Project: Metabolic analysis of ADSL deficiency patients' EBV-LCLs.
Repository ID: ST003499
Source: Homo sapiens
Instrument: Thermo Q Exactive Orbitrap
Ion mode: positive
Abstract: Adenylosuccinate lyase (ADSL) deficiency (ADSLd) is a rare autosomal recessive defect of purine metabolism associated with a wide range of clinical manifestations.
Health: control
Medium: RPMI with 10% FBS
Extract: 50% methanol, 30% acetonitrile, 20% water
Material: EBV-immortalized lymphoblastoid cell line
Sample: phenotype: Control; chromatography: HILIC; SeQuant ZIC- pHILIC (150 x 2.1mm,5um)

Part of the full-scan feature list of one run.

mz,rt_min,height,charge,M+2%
146.081,7.00,4.1e5,-,-
212.105,7.00,2.2e5,-,-
193.134,7.00,2.1e5,-,-
256.165,7.02,2.2e5,-,-
200.173,7.02,2.1e5,-,-
212.062,7.02,1.2e5,-,-
220.182,7.02,1.2e5,-,-
262.144,7.02,1.0e5,-,-
130.050,7.02,9.9e4,-,-
154.044,7.02,8.8e4,-,-
174.033,7.04,2.0e5,-,-
199.071,7.04,1.7e5,-,-
144.065,7.04,1.1e5,-,-
282.120,7.06,3.0e5,-,-
270.181,7.06,1.8e5,-,-
342.202,7.06,1.6e5,-,-
298.097,7.06,1.5e5,-,-
442.071,7.06,1.1e5,-,-
349.994,7.06,1.1e5,-,-
196.865,7.06,1.1e5,-,-
275.258,7.06,1.0e5,-,-
146.980,7.08,9.6e5,-,-
139.050,7.08,1.8e5,-,-
280.165,7.08,1.8e5,-,-
250.988,7.08,1.3e5,-,-
182.092,7.08,1.1e5,-,-
198.862,7.08,1.1e5,-,-
444.068,7.08,9.0e4,-,-
241.155,7.10,6.5e5,-,-
261.121,7.10,5.4e5,1,-
123.055,7.10,4.2e5,-,-
198.185,7.10,1.4e5,-,-
212.128,7.10,1.2e5,-,-
168.123,7.10,1.1e5,-,-
143.076,7.10,9.2e4,-,-
104.107,7.12,8.1e5,-,-
313.176,7.12,3.0e5,-,-
98.984,7.12,2.9e5,-,-
253.180,7.12,2.0e5,-,-
107.070,7.12,1.1e5,-,-
302.147,7.12,8.8e4,-,-
141.113,7.15,1.0e6,-,-
364.342,7.15,1.5e5,-,-
172.097,7.17,2.3e5,-,-
232.127,7.17,1.2e5,-,-
144.065,7.17,1.2e5,-,-
288.225,7.17,1.2e5,-,-
144.079,7.17,1.1e5,-,-
372.186,7.17,9.1e4,-,-
122.076,7.19,2.0e5,-,-
229.155,7.19,1.6e5,-,-
167.107,7.19,1.2e5,-,-
203.053,7.21,2.4e5,-,-
537.165,7.21,9.6e4,-,-
158.118,7.21,9.1e4,-,-
163.054,7.23,1.6e5,-,-
336.311,7.23,1.0e5,-,-
211.105,7.23,9.9e4,-,-
117.091,7.23,8.7e4,-,-
167.082,7.25,1.7e5,-,-
212.105,7.25,1.5e5,-,-
190.127,7.25,1.4e5,-,-
190.050,7.25,1.0e5,-,-
91.054,7.25,1.0e5,-,-
126.091,7.25,9.9e4,-,-
146.118,7.27,9.8e5,-,-
128.071,7.27,7.6e5,1,-
171.149,7.27,5.3e5,-,-
123.044,7.27,4.5e5,-,-
122.077,7.27,4.2e5,-,-
126.055,7.27,3.9e5,-,-
99.055,7.27,3.7e5,-,-
127.087,7.27,2.8e5,-,-
122.067,7.27,2.4e5,-,-
122.074,7.27,1.7e5,-,-
118.123,7.27,1.5e5,-,-
180.159,7.27,1.3e5,-,-
540.446,7.27,1.1e5,-,-
284.003,7.27,9.8e4,-,-
124.076,7.27,8.6e4,-,-
122.085,7.29,2.8e5,-,-
205.108,7.29,2.1e5,-,-
164.070,7.29,1.1e5,-,-
162.132,7.29,9.6e4,-,-
226.045,7.31,3.6e5,-,-
223.108,7.31,2.8e5,-,-
89.060,7.31,1.0e5,-,-
147.044,7.33,3.2e5,-,-
137.079,7.33,2.0e5,-,-
122.089,7.33,1.4e5,-,-
118.065,7.33,1.2e5,-,-
172.169,7.33,9.7e4,-,-
224.186,7.33,9.4e4,-,-
215.103,7.33,9.2e4,-,-
119.049,7.35,2.0e5,-,-
110.060,7.35,1.5e5,-,-
295.166,7.35,1.5e5,-,-
180.102,7.35,1.2e5,-,-
222.170,7.35,1.2e5,-,-
162.105,7.38,4.4e5,-,-
